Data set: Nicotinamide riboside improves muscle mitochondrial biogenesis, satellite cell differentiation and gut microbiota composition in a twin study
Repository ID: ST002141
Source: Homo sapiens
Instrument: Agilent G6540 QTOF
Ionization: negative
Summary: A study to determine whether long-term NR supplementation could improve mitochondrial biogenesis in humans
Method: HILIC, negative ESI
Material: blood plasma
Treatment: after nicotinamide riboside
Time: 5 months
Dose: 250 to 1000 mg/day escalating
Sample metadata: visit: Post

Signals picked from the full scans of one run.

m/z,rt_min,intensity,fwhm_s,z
262.994,2.65,8.9e2,12,-
731.004,2.65,8.9e2,51,-
855.003,2.65,8.3e2,35,-
484.995,2.66,1.2e3,22,-
408.993,2.66,1.2e3,32,-
499.002,2.66,1.0e3,21,-
438.998,2.66,9.9e2,34,-
362.993,2.66,8.9e2,17,-
837.009,2.66,8.4e2,23,-
696.991,2.66,8.4e2,3,-
434.995,2.68,9.1e2,10,-
651.000,2.68,8.3e2,10,-
388.997,2.69,1.1e3,11,-
602.995,2.69,8.8e2,17,-
682.999,2.69,8.6e2,8,-
492.994,2.69,8.3e2,13,-
480.997,2.70,9.9e2,39,-
616.998,2.70,9.4e2,29,-
438.992,2.70,9.3e2,6,-
418.995,2.70,8.0e2,3,-
406.996,2.71,1.1e3,17,-
314.993,2.71,9.9e2,18,-
328.991,2.71,9.5e2,6,-
456.998,2.71,8.8e2,12,-
437.000,2.71,8.7e2,13,-
670.995,2.71,8.6e2,4,-
338.993,2.72,8.7e2,10,-
526.994,2.72,8.6e2,9,-
681.002,2.72,8.5e2,28,-
633.000,2.72,8.1e2,13,-
518.997,2.73,1.1e3,20,-
674.999,2.73,1.0e3,15,-
346.993,2.73,9.1e2,25,-
342.989,2.73,8.2e2,6,-
488.995,2.74,1.3e3,28,-
318.985,2.74,1.1e3,5,-
688.990,2.74,9.4e2,4,-
632.992,2.74,9.1e2,12,-
388.990,2.74,9.1e2,12,-
405.001,2.74,8.6e2,15,-
661.010,2.74,8.1e2,9,-
432.998,2.75,1.1e3,10,-
468.996,2.75,1.1e3,16,-
398.998,2.75,1.0e3,32,-
528.990,2.75,9.8e2,17,-
693.003,2.75,8.5e2,39,-
701.002,2.75,8.1e2,18,-
314.990,2.76,1.1e3,17,-
694.987,2.76,1.0e3,6,-
572.997,2.76,1.0e3,6,-
476.994,2.76,9.8e2,21,-
787.006,2.76,9.4e2,25,-
430.994,2.76,9.4e2,17,-
560.992,2.76,8.5e2,10,-
484.996,2.77,1.0e3,28,-
659.005,2.77,9.9e2,3,-
272.995,2.77,9.8e2,6,-
514.996,2.77,9.7e2,14,-
394.990,2.77,9.0e2,21,-
695.003,2.77,8.8e2,8,-
584.993,2.78,1.0e3,22,-
593.003,2.78,9.1e2,6,-
426.988,2.78,8.8e2,7,-
648.994,2.78,8.6e2,7,-
610.989,2.78,8.5e2,6,-
656.997,2.78,8.4e2,19,-
450.998,2.79,1.2e3,4,-
420.996,2.79,1.1e3,29,-
685.001,2.79,1.0e3,20,-
396.993,2.79,1.0e3,18,-
478.993,2.79,9.7e2,6,-
256.986,2.79,9.2e2,13,-
530.989,2.79,9.2e2,4,-
236.981,2.79,8.3e2,12,-
312.989,2.80,1.1e3,9,-
671.002,2.80,1.0e3,9,-
384.994,2.80,8.9e2,16,-
306.995,2.80,8.7e2,7,-
587.005,2.80,8.3e2,11,-
627.001,2.80,8.3e2,18,-
348.994,2.80,8.2e2,31,-
512.992,2.80,8.1e2,10,-
324.994,2.81,1.1e3,31,-
354.993,2.81,1.0e3,10,-
464.999,2.81,9.5e2,17,-
827.009,2.81,9.1e2,21,-
667.004,2.81,8.9e2,33,-
294.983,2.81,8.7e2,6,-
556.995,2.81,8.4e2,12,-
320.999,2.81,8.2e2,10,-
744.996,2.81,8.1e2,8,-
582.993,2.82,1.0e3,12,-
386.995,2.82,1.0e3,25,-
416.997,2.82,9.5e2,11,-
971.011,2.82,9.3e2,14,-
641.000,2.82,8.7e2,17,-
462.986,2.82,8.2e2,4,-
604.999,2.83,1.2e3,13,-
550.997,2.83,1.1e3,67,-
226.995,2.83,1.0e3,17,-
555.001,2.83,9.9e2,15,-
470.999,2.83,9.6e2,7,-
368.987,2.84,1.1e3,4,-
564.996,2.84,1.1e3,37,-
643.002,2.84,1.0e3,24,-
828.995,2.84,8.3e2,13,-
436.998,2.85,1.0e3,8,-
683.004,2.85,8.6e2,20,-
410.992,2.86,1.0e3,14,-
568.996,2.86,8.7e2,6,-
446.995,2.86,8.2e2,12,-
523.002,2.87,8.6e2,4,-
466.997,2.88,1.1e3,22,-
400.995,2.88,1.1e3,20,-
370.996,2.88,1.1e3,24,-
536.997,2.88,1.0e3,18,-
404.994,2.88,1.0e3,16,-
338.993,2.88,9.2e2,5,-
426.992,2.88,8.9e2,11,-
492.992,2.88,8.4e2,5,-
478.997,2.89,9.0e2,15,-
803.004,2.89,8.0e2,21,-
344.984,2.90,1.2e3,18,-
614.998,2.90,1.0e3,28,-
428.997,2.90,9.4e2,21,-
556.996,2.90,8.7e2,10,-
574.999,2.91,1.0e3,33,-
250.992,2.91,9.9e2,7,-
781.001,2.91,8.5e2,14,-
516.998,2.92,1.2e3,48,-
296.996,2.92,1.1e3,10,-
454.998,2.92,1.1e3,35,-
549.003,2.92,9.6e2,29,-
577.003,2.92,9.6e2,17,-
543.000,2.92,9.4e2,24,-
414.995,2.92,9.3e2,46,-
338.990,2.92,9.3e2,8,-
402.996,2.92,9.2e2,16,-
600.996,2.92,9.1e2,18,-
558.999,2.92,8.8e2,24,-
578.992,2.92,8.8e2,7,-
538.993,2.92,8.4e2,5,-
486.998,2.93,1.0e3,10,-
505.003,2.93,9.9e2,22,-
604.997,2.93,9.7e2,12,1
783.003,2.93,9.3e2,20,-
595.000,2.93,9.2e2,18,-
380.992,2.93,9.1e2,10,-
587.001,2.93,9.0e2,18,-
687.002,2.93,8.4e2,26,-
740.996,2.94,8.3e2,13,-
620.995,2.94,8.1e2,17,-
532.999,2.95,1.1e3,21,-
462.994,2.95,8.9e2,15,-
332.999,2.96,1.3e3,9,-
765.005,2.96,1.1e3,32,-
334.990,2.96,9.8e2,12,-
709.001,2.96,9.2e2,23,-
509.003,2.96,8.6e2,10,-
292.989,2.96,8.4e2,15,-
763.007,2.96,8.2e2,14,-
699.002,2.96,8.2e2,21,-
262.993,2.96,8.1e2,20,-
396.997,2.97,9.7e2,13,-
228.991,2.97,9.2e2,15,-
873.001,2.97,8.9e2,21,-
543.007,2.97,8.0e2,6,-
248.962,2.98,1.1e3,7,-
524.997,2.98,1.0e3,30,-
406.995,2.98,9.2e2,18,-
550.246,2.98,8.6e2,6,-
737.002,2.98,8.5e2,14,-
631.002,2.99,1.1e3,32,-
380.999,2.99,9.1e2,9,-
392.992,2.99,9.1e2,34,-
456.990,2.99,9.1e2,4,-
633.004,2.99,8.9e2,6,-
791.000,2.99,8.7e2,10,-
302.989,2.99,8.2e2,12,-
711.011,2.99,8.1e2,7,-
438.994,3.00,1.2e3,18,-
376.989,3.00,1.2e3,62,-
713.003,3.00,9.7e2,24,-
573.002,3.00,9.2e2,12,-
405.000,3.00,9.1e2,4,-
629.003,3.01,9.9e2,14,-
522.999,3.01,9.0e2,17,-
294.987,3.02,1.2e3,20,-
490.994,3.02,1.1e3,28,-
368.989,3.02,1.1e3,14,-
306.999,3.02,9.2e2,10,-
418.993,3.02,8.8e2,18,-
374.994,3.03,1.2e3,5,-
336.991,3.03,1.1e3,11,-
362.990,3.03,1.1e3,12,-
650.999,3.03,9.9e2,12,-
515.005,3.03,9.2e2,7,-
568.995,3.03,9.2e2,9,-
424.992,3.03,8.4e2,20,-
318.989,3.04,1.1e3,4,-
